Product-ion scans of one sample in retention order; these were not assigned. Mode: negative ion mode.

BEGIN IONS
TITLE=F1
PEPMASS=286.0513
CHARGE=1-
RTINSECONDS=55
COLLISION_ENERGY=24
51.6136 11
62.4735 9
71.2772 10
96.0077 15
104.8100 11
128.0345 26
184.4835 14
230.4074 12
234.3170 13
284.2684 100
END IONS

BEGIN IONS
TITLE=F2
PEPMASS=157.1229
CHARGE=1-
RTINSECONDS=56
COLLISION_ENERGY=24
57.0334 4
58.0284 5
59.0124 12
66.9429 3
70.0286 16
78.9576 9
96.9591 3
96.9921 7
99.9249 6
100.9323 5
109.9939 4
111.0082 4
112.0394 8
113.0962 9
114.9333 4
114.9483 5
115.0027 3
115.9195 14
116.9272 17
130.0397 5
154.1074 4
155.0710 3
157.1228 100
END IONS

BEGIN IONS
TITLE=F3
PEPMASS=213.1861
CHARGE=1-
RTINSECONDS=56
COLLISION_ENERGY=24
59.0125 12
78.9577 60
89.0039 5
96.9683 11
146.0451 27
168.9202 15
169.9183 14
203.1912 6
213.1859 100
END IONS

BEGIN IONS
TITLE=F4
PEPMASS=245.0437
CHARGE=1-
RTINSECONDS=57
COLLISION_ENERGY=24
78.9577 7
96.9684 7
102.0548 2
115.9199 1
128.0343 3
146.0451 31
147.0487 2
152.9951 45
153.9984 2
171.0059 16
202.0035 1
245.0435 100
END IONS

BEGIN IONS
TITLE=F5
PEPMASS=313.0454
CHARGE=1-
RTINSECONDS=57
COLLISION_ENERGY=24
59.0122 3
78.9576 18
83.0495 3
92.0751 6
96.9684 100
138.9793 19
148.0244 3
215.0665 4
250.8662 4
251.8634 9
294.8490 4
313.0458 12
END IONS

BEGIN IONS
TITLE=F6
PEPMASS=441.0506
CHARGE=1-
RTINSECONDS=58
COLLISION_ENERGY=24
78.9578 15
96.9684 100
150.0414 4
158.9249 4
194.9468 1
245.0431 2
255.0931 10
256.0966 2
273.1046 8
274.1088 2
299.0833 25
300.0859 7
317.0949 6
318.0956 1
343.0733 12
344.0394 5
344.0778 3
360.2079 1
424.0074 2
END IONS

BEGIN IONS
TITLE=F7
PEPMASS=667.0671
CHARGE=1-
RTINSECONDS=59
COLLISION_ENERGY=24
65.9881 23
92.0761 30
232.9541 100
284.8130 32
361.9951 51
413.0079 30
504.4984 31
END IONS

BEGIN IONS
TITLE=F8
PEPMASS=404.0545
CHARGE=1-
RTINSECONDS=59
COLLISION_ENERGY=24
74.0234 1
78.9578 20
86.0236 1
96.9589 7
96.9684 3
99.0552 1
111.0189 29
128.0344 18
143.0453 21
144.0485 1
146.0449 3
153.0662 2
158.9247 39
160.0067 11
167.0455 1
177.0334 6
178.0385 1
179.0456 8
185.0557 1
197.0565 2
210.0886 8
231.0442 2
254.0786 15
255.0824 3
272.0896 32
272.9571 7
273.0929 4
288.0670 8
290.9681 5
305.0186 9
306.0774 100
307.0807 16
323.0289 1
384.0008 1
384.9862 11
402.0134 2
END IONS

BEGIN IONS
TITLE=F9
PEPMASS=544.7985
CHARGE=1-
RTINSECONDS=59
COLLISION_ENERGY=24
52.0386 38
61.0792 28
83.9153 31
123.0649 44
132.1223 39
230.2093 38
279.9861 37
346.0608 42
347.0609 62
348.8438 100
349.8395 38
390.6693 40
415.2126 43
510.1637 39
END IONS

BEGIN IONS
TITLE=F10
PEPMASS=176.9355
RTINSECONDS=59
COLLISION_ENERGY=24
78.9578 100
158.9247 33
176.9355 45
END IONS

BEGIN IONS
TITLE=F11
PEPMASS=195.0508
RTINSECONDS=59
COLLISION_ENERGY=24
59.0125 1
75.0075 7
78.9577 14
87.0075 1
89.0231 1
96.9684 100
99.0075 1
129.0184 3
158.9247 4
176.9355 11
177.0399 5
195.0508 19
END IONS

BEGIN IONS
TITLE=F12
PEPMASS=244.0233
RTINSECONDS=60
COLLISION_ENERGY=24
59.0124 2
78.9577 17
96.9684 10
102.0547 2
111.0188 1
128.0342 5
146.0451 49
147.0488 3
152.9951 100
168.0421 5
171.0058 32
242.0798 7
END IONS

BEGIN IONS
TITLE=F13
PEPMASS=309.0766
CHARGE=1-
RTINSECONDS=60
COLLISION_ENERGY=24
74.0234 17
86.0236 8
87.0076 52
99.0552 7
128.0344 62
129.0378 21
130.0388 6
141.0659 4
143.0454 100
144.0492 41
145.0500 9
145.0608 4
146.0455 8
153.0663 5
160.0065 12
161.0100 9
162.0020 12
167.0460 5
170.0453 12
177.0335 5
179.0457 20
180.0492 15
185.0560 5
210.0882 21
211.0013 7
211.0922 21
212.0927 6
243.0814 4
254.0789 19
255.0817 21
256.0842 6
272.0896 19
273.0930 26
274.0948 9
289.0694 4
307.0804 26
END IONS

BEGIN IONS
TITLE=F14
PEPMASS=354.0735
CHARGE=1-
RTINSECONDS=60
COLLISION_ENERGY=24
78.9578 9
96.9684 100
143.0453 1
242.0807 2
354.0721 2
END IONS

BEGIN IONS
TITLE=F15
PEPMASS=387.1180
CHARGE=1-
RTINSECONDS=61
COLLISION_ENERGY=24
73.0597 4
78.9578 9
87.0074 18
95.8858 4
96.9684 100
128.0340 6
155.9306 5
189.8651 4
199.1081 7
229.2183 5
269.8314 7
287.9261 5
289.0352 8
289.1422 10
290.0885 27
304.7810 4
306.0766 11
387.1181 25
END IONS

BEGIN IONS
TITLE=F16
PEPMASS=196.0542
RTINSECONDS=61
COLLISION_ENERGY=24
59.0125 2
75.0075 10
78.9578 15
87.0075 1
89.0231 2
96.9684 100
98.9727 1
99.0076 2
129.0184 4
158.9247 4
159.0286 1
176.9355 10
177.0399 5
178.8838 4
196.0544 2
END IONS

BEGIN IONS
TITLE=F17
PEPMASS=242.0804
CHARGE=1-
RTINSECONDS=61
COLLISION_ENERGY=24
54.0474 1
55.0748 1
59.0125 32
78.9578 37
96.9684 25
110.0234 3
111.0188 3
113.0346 2
114.0546 2
115.0465 1
128.0337 1
152.9951 19
167.0466 1
168.0426 76
169.0463 2
171.0063 5
177.9370 1
180.0590 1
197.1551 1
242.0802 100
END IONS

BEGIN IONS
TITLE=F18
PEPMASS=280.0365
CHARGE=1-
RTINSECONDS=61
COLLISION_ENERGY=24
78.9577 9
96.9684 100
END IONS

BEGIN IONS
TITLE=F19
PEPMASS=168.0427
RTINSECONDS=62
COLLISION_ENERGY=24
78.9578 100
96.9684 19
132.8669 3
134.8646 1
165.8368 11
168.0426 6
END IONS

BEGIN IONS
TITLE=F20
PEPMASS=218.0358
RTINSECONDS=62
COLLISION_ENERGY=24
71.0125 9
71.0489 2
78.9577 23
88.0391 100
89.0424 3
96.9210 4
96.9684 72
101.0708 3
127.0506 1
128.0343 3
131.0455 1
146.0815 43
147.0851 3
155.0814 1
168.0425 12
173.0927 3
198.9177 10
199.0723 5
END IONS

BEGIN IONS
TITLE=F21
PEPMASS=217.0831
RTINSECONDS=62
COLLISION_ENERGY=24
59.0126 2
71.0125 8
71.0489 1
78.9577 19
88.0392 100
89.0238 1
94.9239 27
96.9209 17
96.9684 63
101.0710 1
146.0815 45
154.9276 2
156.9246 4
168.0425 7
173.0929 2
181.0712 1
198.9178 9
199.0722 2
215.0324 8
217.0824 5
END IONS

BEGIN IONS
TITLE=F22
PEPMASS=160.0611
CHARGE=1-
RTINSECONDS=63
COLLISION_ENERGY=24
57.0332 8
58.0285 4
59.0125 13
61.9868 5
70.0285 20
71.0125 3
72.0443 5
73.0282 4
74.0235 100
78.9577 35
85.0281 3
88.0389 3
92.9268 28
97.0646 9
98.0236 27
98.0601 4
98.9727 10
99.0439 12
99.9246 8
100.9325 5
101.0233 9
106.0399 4
113.0964 5
115.0751 5
115.9197 18
116.0342 37
116.0708 8
116.9273 6
118.0501 6
123.9011 4
124.0061 5
125.8988 5
131.0453 8
142.0503 3
158.0817 3
160.0601 13
END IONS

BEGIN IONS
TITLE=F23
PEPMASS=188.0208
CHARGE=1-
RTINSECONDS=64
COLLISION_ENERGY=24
59.0124 3
72.0076 3
74.0237 3
74.9605 6
78.9577 28
88.0391 100
89.0233 7
89.0423 4
92.0719 3
92.0771 5
104.0342 22
104.9528 47
106.1259 2
112.0503 8
113.0346 13
114.0188 6
118.0497 7
118.9684 19
121.0285 6
125.0962 7
127.8725 4
128.0343 21
129.0364 3
129.8692 3
130.0501 32
130.0612 61
130.0871 4
131.0452 68
143.0455 3
143.8941 5
145.9983 37
155.0456 6
158.9610 2
170.0099 6
170.9942 3
END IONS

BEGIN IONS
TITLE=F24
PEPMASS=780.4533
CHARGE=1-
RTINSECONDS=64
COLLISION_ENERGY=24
59.0123 2
92.9268 100
94.9239 65
96.9208 13
102.9557 7
116.9714 25
118.9684 8
141.0159 7
150.8860 6
152.8835 11
174.9317 3
176.9275 3
198.9755 4
208.8455 5
210.8421 14
212.8397 7
232.8893 8
234.8880 7
242.9185 4
256.9359 4
258.9311 3
266.8038 14
268.8012 17
270.7987 9
272.7959 5
290.8498 6
292.8459 11
294.8429 5
302.8733 4
310.9088 3
316.8914 6
348.8083 3
350.8064 3
490.6848 4
524.4147 3
675.7182 3
END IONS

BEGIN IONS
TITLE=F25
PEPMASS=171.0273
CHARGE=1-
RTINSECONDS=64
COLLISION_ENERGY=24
59.0125 1
88.0392 8
89.0232 100
90.0265 3
102.9556 2
104.0340 1
114.0550 3
END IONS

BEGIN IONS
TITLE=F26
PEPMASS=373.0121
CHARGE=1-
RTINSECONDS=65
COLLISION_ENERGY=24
59.0125 12
127.0003 100
128.0037 4
141.0161 74
142.0195 3
209.0044 6
223.0202 1
END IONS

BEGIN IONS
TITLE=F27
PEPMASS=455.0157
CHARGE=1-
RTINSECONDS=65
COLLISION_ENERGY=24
59.0125 12
92.9268 1
127.0003 100
128.0037 4
141.0161 94
142.0195 5
209.0043 12
223.0202 7
291.0089 5
305.0229 1
END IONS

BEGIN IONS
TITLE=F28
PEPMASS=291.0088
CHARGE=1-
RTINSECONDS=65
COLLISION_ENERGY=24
59.0125 30
92.9268 2
127.0003 100
128.0038 4
141.0161 50
142.0196 2
END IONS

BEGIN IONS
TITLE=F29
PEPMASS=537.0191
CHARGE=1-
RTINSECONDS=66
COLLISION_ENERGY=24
59.0125 8
92.9267 2
127.0003 80
128.0038 3
141.0161 100
142.0194 4
209.0044 18
223.0201 15
291.0084 12
292.0116 1
305.0239 6
372.9261 1
END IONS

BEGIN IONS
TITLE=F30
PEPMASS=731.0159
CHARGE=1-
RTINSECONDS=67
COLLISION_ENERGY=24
59.0125 6
116.9714 2
141.0161 100
142.0195 4
223.0201 35
224.0240 2
305.0239 38
306.0271 3
386.9475 3
387.0267 9
468.9460 2
END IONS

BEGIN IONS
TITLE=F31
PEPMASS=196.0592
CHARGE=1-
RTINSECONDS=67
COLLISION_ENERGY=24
59.0125 9
96.9683 2
112.9846 19
114.0550 100
115.0389 2
115.0584 6
115.0754 2
127.0003 14
196.0590 3
END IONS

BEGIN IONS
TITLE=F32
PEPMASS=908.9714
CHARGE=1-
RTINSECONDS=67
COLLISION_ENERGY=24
92.0725 6
92.0782 3
92.9266 2
102.9558 7
116.9714 32
118.9685 7
127.0003 19
141.0161 100
142.0197 4
184.9598 3
198.9753 9
209.0052 4
223.0203 29
256.9359 3
266.9637 15
280.9792 24
281.9831 2
282.9772 6
291.0078 13
305.0238 37
306.0267 4
334.9506 3
340.9341 2
348.9657 13
362.9826 21
363.9863 2
364.9783 4
373.0117 7
387.0277 19
430.9682 3
444.9861 12
446.9879 3
455.0130 3
469.0303 6
526.9882 4
547.6354 2
END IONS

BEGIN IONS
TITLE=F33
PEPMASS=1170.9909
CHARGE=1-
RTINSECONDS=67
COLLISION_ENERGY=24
92.0726 3
116.9714 26
118.9685 8
127.0004 14
141.0161 100
142.0197 3
198.9754 9
209.0039 5
223.0200 31
256.9347 3
266.9641 8
280.9796 20
282.9762 9
291.0080 12
305.0238 47
306.0263 3
338.9379 6
348.9672 10
350.9618 4
362.9824 29
363.9886 3
364.9795 10
373.0106 12
387.0267 30
388.0307 3
422.9372 4
430.9683 4
444.9859 14
446.9844 6
455.0141 4
469.0305 12
512.9751 4
526.9877 9
528.9846 3
551.0338 6
608.9883 4
END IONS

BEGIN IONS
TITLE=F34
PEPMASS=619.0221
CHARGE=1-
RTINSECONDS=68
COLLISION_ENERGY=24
59.0124 6
127.0003 63
128.0036 3
141.0161 100
142.0192 3
209.0042 21
223.0201 23
224.0222 2
291.0083 22
292.0094 1
305.0238 16
306.0265 1
372.9257 1
373.0114 4
387.0233 2
END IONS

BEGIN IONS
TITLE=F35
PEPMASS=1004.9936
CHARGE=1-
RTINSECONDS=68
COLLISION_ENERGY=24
102.9557 3
116.9715 27
118.9688 2
127.0002 22
141.0161 100
142.0198 6
184.9591 2
198.9750 11
209.0044 8
223.0201 30
224.0237 2
266.9633 12
276.9914 2
280.9794 27
291.0078 14
305.0239 50
305.0583 3
306.0283 4
338.9387 2
348.9667 14
362.9831 29
363.9861 2
373.0113 15
387.0268 31
388.0316 3
430.9695 4
444.9861 11
455.0167 4
469.0298 10
512.9705 4
526.9084 3
526.9843 3
537.0178 3
551.0320 4
557.7930 2
609.0003 3
END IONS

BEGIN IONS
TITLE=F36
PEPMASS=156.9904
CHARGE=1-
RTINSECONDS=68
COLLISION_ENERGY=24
59.0125 100
60.0158 2
74.0235 8
89.0232 2
96.9685 2
115.9200 1
END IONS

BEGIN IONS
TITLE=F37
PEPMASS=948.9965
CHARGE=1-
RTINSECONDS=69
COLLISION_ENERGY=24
92.0753 2
112.9847 2
116.9712 7
118.9685 2
127.0003 40
141.0161 100
142.0194 5
198.9755 2
209.0040 18
223.0201 39
224.0235 4
266.9640 2
276.9932 4
280.9792 7
291.0082 45
292.0104 5
305.0239 58
306.0271 10
307.0286 2
358.9962 4
362.9815 5
364.9811 2
373.0114 32
374.0142 6
375.0139 2
387.0270 36
388.0298 5
444.9862 3
454.9334 2
455.0149 9
468.9485 2
469.0295 8
470.0330 2
536.9357 3
550.9523 2
551.0363 2
END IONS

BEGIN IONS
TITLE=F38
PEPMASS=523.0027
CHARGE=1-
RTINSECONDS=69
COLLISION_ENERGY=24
59.0124 6
92.0731 1
112.9846 20
127.0003 100
128.0039 3
141.0161 52
142.0195 2
194.9884 8
196.0589 7
209.0043 20
210.0075 1
223.0195 6
276.9923 8
291.0083 10
292.0117 1
305.0231 2
END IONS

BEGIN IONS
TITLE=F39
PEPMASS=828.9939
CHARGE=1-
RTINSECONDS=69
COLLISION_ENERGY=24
59.0125 6
102.9556 2
116.9715 5
118.9686 2
127.0002 3
141.0161 100
142.0199 4
198.9759 1
209.0046 2
223.0200 34
224.0239 2
266.9631 2
268.9608 1
280.9798 3
282.9766 2
291.0067 1
305.0239 48
306.0269 4
348.9661 2
362.9821 2
386.9444 3
387.0266 17
388.0306 2
468.9464 3
469.0307 2
END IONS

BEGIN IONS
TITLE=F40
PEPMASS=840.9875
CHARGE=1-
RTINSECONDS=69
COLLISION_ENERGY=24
59.0126 12
92.0746 11
102.9559 17
108.9379 3
112.9841 3
116.9715 72
127.0003 41
134.8829 2
141.0161 100
142.0196 5
184.9599 6
198.9750 21
200.0535 3
207.0829 3
209.0044 9
223.0201 29
266.9636 31
280.9793 58
281.9822 3
291.0080 20
305.0243 33
306.0286 3
348.9663 30
358.9956 3
359.6961 3
362.9823 33
368.7354 3
373.0114 10
387.0261 15
430.8853 3
430.9670 5
444.9866 8
455.0136 3
468.9433 3
528.1757 3
615.8010 3
END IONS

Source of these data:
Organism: Homo sapiens
Instrument: Thermo Q Exactive Orbitrap
Genotype: IFITM3 overexpression
Material: cultured cells
Strain: THP1
This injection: group: THP1 Oe-IFITM3; chromatography: Reversed phase; ACQUITY UPLC HSS T3 (150 x 2.1mm,1.8um)
Project: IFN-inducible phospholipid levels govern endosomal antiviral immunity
